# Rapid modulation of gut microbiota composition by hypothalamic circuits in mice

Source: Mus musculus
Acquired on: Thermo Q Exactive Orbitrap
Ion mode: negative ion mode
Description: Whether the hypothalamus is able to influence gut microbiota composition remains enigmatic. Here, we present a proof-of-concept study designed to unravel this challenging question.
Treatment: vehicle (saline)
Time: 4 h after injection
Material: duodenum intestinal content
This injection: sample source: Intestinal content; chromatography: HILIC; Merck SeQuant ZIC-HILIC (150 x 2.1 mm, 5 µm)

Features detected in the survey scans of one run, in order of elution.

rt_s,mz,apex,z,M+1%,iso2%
56,391.178,5.3e5,1,19,-
56,363.182,4.3e5,-,-,-
56,269.212,3.9e5,-,-,-
56,387.185,3.8e5,-,-,-
56,375.276,3.0e5,-,-,-
56,397.260,2.7e5,-,-,-
56,331.192,2.7e5,-,-,-
56,79.957,2.2e5,-,-,-
56,365.198,1.9e5,-,-,-
56,447.275,1.7e5,-,-,-
56,255.233,1.5e5,-,-,-
56,349.166,1.4e5,-,-,-
56,407.173,1.1e5,-,-,-
56,79.955,1.0e5,-,-,-
56,361.166,7.7e4,-,-,-
56,91.991,6.6e4,-,-,-
56,329.270,4.8e4,-,-,-
60,349.241,8.8e5,-,-,-
60,187.098,6.6e5,-,-,-
60,393.193,6.5e5,-,-,-
60,117.057,4.2e5,-,-,-
60,307.194,4.1e5,-,-,-
60,405.265,3.6e5,-,-,-
60,201.114,2.1e5,-,-,-
60,158.083,2.0e5,-,-,-
60,159.067,1.9e5,-,-,-
60,90.981,1.4e5,-,-,-
60,158.992,9.7e4,-,-,-
60,90.998,7.3e4,-,-,-
63,135.972,5.1e5,-,-,-
63,377.161,4.6e5,-,-,-
63,277.123,4.4e5,-,-,-
63,515.267,3.6e5,-,-,-
63,510.253,3.3e5,1,40,-
63,96.010,3.1e5,-,-,-
63,91.001,2.6e5,-,-,-
63,219.031,2.0e5,-,-,-
67,128.934,9.1e5,-,-,-
67,331.122,6.5e5,-,-,-
67,376.234,2.9e5,-,-,-
67,313.099,2.3e5,-,-,-
67,134.896,1.8e5,-,-,-
67,144.047,1.4e5,-,-,-
67,278.107,1.2e5,-,-,-
67,137.000,7.0e4,-,-,-
67,116.908,6.8e4,-,-,-
70,141.925,7.5e5,-,-,-
70,315.127,4.9e5,-,-,-
70,148.045,4.8e5,-,-,-
70,138.021,3.6e5,-,-,-
70,121.006,3.2e5,-,-,-
70,340.119,2.9e5,-,-,-
70,185.083,2.2e5,-,-,-
70,118.017,1.5e5,-,-,-
70,156.006,4.8e4,-,-,-
73,222.012,8.7e5,-,-,-
73,253.181,4.7e5,-,-,-
73,61.986,4.5e5,-,-,-
73,171.067,3.9e5,-,-,-
73,148.992,2.3e5,-,-,-
73,255.160,2.0e5,-,-,-
73,379.176,1.9e5,-,-,-
73,267.160,1.2e5,-,-,-
73,63.993,5.0e4,-,-,-
73,69.009,4.9e4,-,-,-
77,166.995,8.5e5,-,-,-
77,329.233,7.5e5,-,-,-
77,134.001,4.4e5,-,-,-
77,218.966,3.7e5,-,-,-
77,227.129,3.1e5,-,-,-
77,101.025,1.9e5,-,-,-
77,191.011,1.1e5,-,-,-
77,220.963,1.1e5,-,-,-
77,122.026,9.2e4,-,-,-
80,201.114,8.2e5,-,-,-
80,137.026,6.6e5,-,-,-
80,185.119,6.3e5,-,-,-
80,501.321,6.1e5,-,-,-
80,377.158,4.9e5,-,-,-
80,127.041,4.6e5,-,-,-
80,349.202,4.4e5,-,-,-
80,387.239,3.6e5,-,-,-
80,367.213,3.2e5,-,-,-
80,371.244,3.2e5,-,-,-
80,199.098,2.6e5,-,-,-
80,113.026,2.3e5,-,-,-
80,273.171,2.3e5,-,-,-
80,369.228,1.8e5,-,-,-
80,495.332,1.5e5,-,-,-
80,149.048,1.4e5,-,-,-
80,183.103,1.3e5,-,-,-
80,348.167,1.1e5,-,-,-
80,269.139,8.5e4,-,-,-
80,140.037,6.0e4,-,-,-
83,389.255,7.8e5,-,-,-
83,133.016,6.4e5,-,-,-
83,293.179,6.0e5,-,-,-
83,144.925,4.8e5,-,-,-
83,287.036,3.8e5,-,-,-
83,162.840,3.1e5,-,-,-
83,271.155,3.0e5,-,-,-
83,214.109,2.6e5,-,-,-
83,160.843,2.5e5,-,-,-
83,283.155,2.4e5,-,-,-
83,365.197,1.8e5,-,-,-
83,71.014,1.8e5,-,-,-
83,94.005,1.7e5,-,-,-
83,383.208,1.5e5,-,-,-
83,333.171,1.4e5,-,-,-
83,179.039,1.4e5,-,-,-
83,381.192,1.1e5,-,-,-
87,175.098,8.9e5,-,-,-
87,188.094,8.8e5,-,-,-
87,195.034,8.1e5,-,-,-
87,173.083,5.7e5,-,-,-
87,467.299,5.2e5,-,-,-
87,156.068,2.4e5,-,-,-
87,361.203,2.3e5,-,-,-
87,241.109,1.9e5,-,-,-
87,165.032,1.7e5,-,-,-
87,395.208,1.6e5,-,-,-
87,397.225,1.5e5,-,-,-
90,311.168,8.6e5,-,-,-
90,99.010,4.5e5,-,-,-
90,243.124,4.4e5,-,-,-
90,96.961,4.3e5,-,-,-
90,434.237,4.2e5,-,-,-
90,339.200,4.0e5,-,-,-
90,217.108,3.9e5,-,-,-
90,138.972,3.4e5,-,-,-
90,159.067,3.3e5,-,-,-
90,403.235,3.2e5,-,-,-
90,391.179,2.6e5,-,-,-
90,91.991,2.3e5,-,-,-
90,163.041,1.9e5,-,-,-
90,80.963,1.3e5,-,-,-
93,409.190,4.2e5,-,-,-
93,279.091,3.5e5,-,-,-
93,175.062,3.3e5,-,-,-
93,449.222,2.3e5,-,-,-
93,203.093,1.7e5,-,-,-
93,251.060,1.5e5,-,-,-
93,126.953,1.5e5,-,-,-
93,79.955,1.1e5,-,-,-
93,82.947,7.4e4,-,-,-
96,736.520,9.0e5,1,47,-
96,477.250,7.8e5,-,-,-
96,415.234,7.5e5,-,-,-
96,393.195,6.8e5,-,-,-
96,347.187,3.7e5,-,-,-
96,142.052,3.4e5,-,-,-
96,155.000,3.3e5,-,-,-
96,203.050,3.2e5,-,-,-
96,192.982,1.3e5,-,-,-
96,399.203,8.7e4,-,-,-
96,391.270,8.3e4,-,-,-
96,110.001,7.5e4,-,-,-
100,260.023,5.6e5,-,-,-
100,188.950,3.7e5,-,-,-
100,182.998,2.2e5,-,-,-
100,277.038,1.5e5,-,-,-
100,171.031,1.3e5,-,-,-
100,75.009,1.2e5,-,-,-
100,441.249,7.5e4,-,-,-
103,261.007,8.4e5,-,-,-
103,385.187,7.4e5,-,-,-
103,253.050,7.1e5,-,-,-
103,139.008,5.9e5,-,-,-
103,401.219,5.2e5,-,-,-
103,263.041,4.3e5,-,-,-
103,311.023,4.0e5,-,-,-
103,187.026,3.4e5,-,-,-
103,174.078,3.0e5,-,-,-
103,388.180,2.4e5,-,-,-
103,243.968,1.2e5,-,-,-
103,516.280,1.0e5,-,-,-
103,411.203,9.3e4,-,-,-
103,191.011,7.9e4,-,-,-
106,343.176,9.1e5,-,-,-
106,279.000,3.5e5,-,-,-
106,303.083,3.2e5,-,-,-
106,84.010,2.5e5,-,-,-
106,189.078,2.5e5,-,-,-
106,415.199,2.0e5,-,-,-
106,379.213,1.7e5,-,-,-
106,90.982,1.3e5,-,-,-
106,325.239,7.5e4,-,-,-
109,71.014,7.4e5,-,-,-
109,275.023,5.0e5,-,-,-
109,374.139,3.3e5,-,-,-
109,492.278,2.4e5,-,-,-
109,160.843,1.4e5,-,-,-
109,113.001,1.2e5,-,-,-
113,293.016,9.1e5,-,-,-
113,413.182,6.6e5,-,-,-
113,366.102,5.5e5,-,-,-
113,629.335,5.2e5,-,-,-
113,346.170,4.0e5,-,-,-
113,276.018,3.8e5,-,-,-
113,480.279,3.7e5,1,45,-
